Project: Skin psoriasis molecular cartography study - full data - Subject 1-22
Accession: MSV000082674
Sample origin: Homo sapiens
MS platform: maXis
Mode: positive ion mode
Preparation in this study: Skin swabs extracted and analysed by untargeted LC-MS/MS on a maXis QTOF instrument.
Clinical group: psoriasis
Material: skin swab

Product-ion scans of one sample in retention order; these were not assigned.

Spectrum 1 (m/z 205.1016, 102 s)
strong (>30%): 188.069
medium (5-30%): 146.056 148.022 187.000 189.074
weak (<5%): 118.064 159.095 180.017

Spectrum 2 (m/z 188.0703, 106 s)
strong (>30%): 188.068
medium (5-30%): 90.052 91.054 118.067 138.992 141.958 146.057 147.058 159.966
weak (<5%): 101.989

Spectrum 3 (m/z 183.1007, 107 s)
strong (>30%): 159.967 183.099
medium (5-30%): 93.071 97.969 113.959 115.980 138.089

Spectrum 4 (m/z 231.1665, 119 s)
strong (>30%): 231.169
medium (5-30%): 111.969 117.070 130.082 213.053 213.110
weak (<5%): 179.067

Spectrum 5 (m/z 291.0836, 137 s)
strong (>30%): 123.045 127.076 139.041 165.059 181.056 274.151
medium (5-30%): 227.040 273.105 274.983

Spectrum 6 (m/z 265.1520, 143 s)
strong (>30%): 166.091 265.155
medium (5-30%): 219.143 220.147 223.100 248.064

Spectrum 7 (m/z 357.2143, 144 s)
strong (>30%): 189.111 357.210
medium (5-30%): 176.997 193.129 203.056 251.115 251.142 252.161 262.060 295.175 311.018

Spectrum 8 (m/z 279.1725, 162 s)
strong (>30%): 86.100 149.017 166.085 219.110
medium (5-30%): 97.990 107.082 159.015 167.109 175.039 199.996 226.956 233.173 234.165 243.039 253.060 260.059
weak (<5%): 167.161

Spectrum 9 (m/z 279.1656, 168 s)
strong (>30%): 120.081 279.169
medium (5-30%): 109.103 145.088 194.992 216.971 218.048 231.141 232.011 233.165 239.984 244.117 249.105 256.955 262.143 277.215
weak (<5%): 103.050 232.931

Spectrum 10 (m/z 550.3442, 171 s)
strong (>30%): 133.085 177.111 533.321 534.332 550.351
medium (5-30%): 90.059 101.058 109.062 178.108 195.118 229.037 230.996 291.933 318.059 321.209 341.944 424.487 431.237

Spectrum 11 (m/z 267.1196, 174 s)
strong (>30%): 249.113
medium (5-30%): 159.074 167.067 172.055 189.052 204.071 221.113 245.066 250.111 265.148

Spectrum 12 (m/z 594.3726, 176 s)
strong (>30%): 577.350 594.364
medium (5-30%): 89.058 133.089 145.084 177.117 189.111 241.074 264.181 283.183 290.992 357.136 383.241 422.107 503.299 537.174 578.349 579.104

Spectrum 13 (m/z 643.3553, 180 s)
strong (>30%): 643.351
medium (5-30%): 297.143 629.217
weak (<5%): 275.066 287.032 294.186 369.167 381.169 437.183 445.155 515.161 539.048 564.231 580.000 603.139 623.365 624.363 641.211

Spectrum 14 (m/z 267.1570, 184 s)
strong (>30%): 267.156
medium (5-30%): 249.109 250.114
weak (<5%): 99.983 165.120 181.045 185.135 187.076 188.086 204.083 207.097 211.119 231.094 233.111 234.098 237.113 246.994 249.141

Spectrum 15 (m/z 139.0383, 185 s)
strong (>30%): 139.041
medium (5-30%): 121.027

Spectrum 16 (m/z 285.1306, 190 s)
strong (>30%): 285.133
medium (5-30%): 201.170 202.101 221.117 283.140
weak (<5%): 123.043 199.056 201.259

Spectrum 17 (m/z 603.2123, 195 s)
strong (>30%): 603.204
medium (5-30%): 169.077 193.131 197.131 211.075 236.094 237.023 241.085 255.959 265.106 281.050 287.092 335.048 346.055 415.159 421.178 425.137 583.189

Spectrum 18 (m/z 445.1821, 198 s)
strong (>30%): 445.188
medium (5-30%): 219.086 241.044 291.118 298.902 300.208 306.158 310.953 311.116 321.063 384.063 398.043 430.248

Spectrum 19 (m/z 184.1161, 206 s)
strong (>30%): 156.141 159.969 161.101 184.117
medium (5-30%): 143.090 153.921 159.075 162.103 163.117 165.098 167.111 179.111 181.128

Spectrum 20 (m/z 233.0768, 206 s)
strong (>30%): 233.077

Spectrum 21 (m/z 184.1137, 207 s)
strong (>30%): 161.098 184.113
medium (5-30%): 127.035 143.962 144.096 156.142 159.966 163.114 167.142 179.102 180.105 181.123
weak (<5%): 111.078 141.957 161.948

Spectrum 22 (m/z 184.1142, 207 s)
strong (>30%): 184.113
medium (5-30%): 95.017 113.964 131.975 142.957 159.967 161.099 162.103 163.113 167.093 168.084

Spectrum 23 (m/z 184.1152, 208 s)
strong (>30%): 161.100 184.115
medium (5-30%): 80.950 141.960 161.942 162.098 167.067 179.108 181.127
weak (<5%): 165.809

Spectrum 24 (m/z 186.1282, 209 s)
strong (>30%): 163.114 181.123 186.132
medium (5-30%): 83.088 113.056 127.091 145.089 156.977 180.986 181.955 182.134 184.115

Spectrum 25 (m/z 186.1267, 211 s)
strong (>30%): 163.113 186.128
medium (5-30%): 117.069 145.103 145.954 162.102 163.947 164.121 181.129 182.120

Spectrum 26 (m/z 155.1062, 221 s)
strong (>30%): 155.109
medium (5-30%): 81.071 95.091 99.086 109.102 137.098

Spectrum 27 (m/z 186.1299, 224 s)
strong (>30%): 163.115 186.130
medium (5-30%): 89.041 116.003 125.092 127.092 145.103 158.098 164.114 181.126
weak (<5%): 143.084 161.102 170.018 182.119

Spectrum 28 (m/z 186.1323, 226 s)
strong (>30%): 163.113 186.129
medium (5-30%): 81.071 95.020 121.071 123.114 127.092 143.993 145.102 147.091 181.010 181.123 182.130
weak (<5%): 163.185

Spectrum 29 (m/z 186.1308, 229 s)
strong (>30%): 145.104 163.114 181.124 186.133
medium (5-30%): 102.968 107.048 127.975 128.091 147.078 164.107 167.019 168.990 181.956

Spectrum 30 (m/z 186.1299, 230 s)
strong (>30%): 163.113 181.127 186.130
medium (5-30%): 117.069 121.064 145.101 147.085 162.905 164.122 182.133
weak (<5%): 146.102
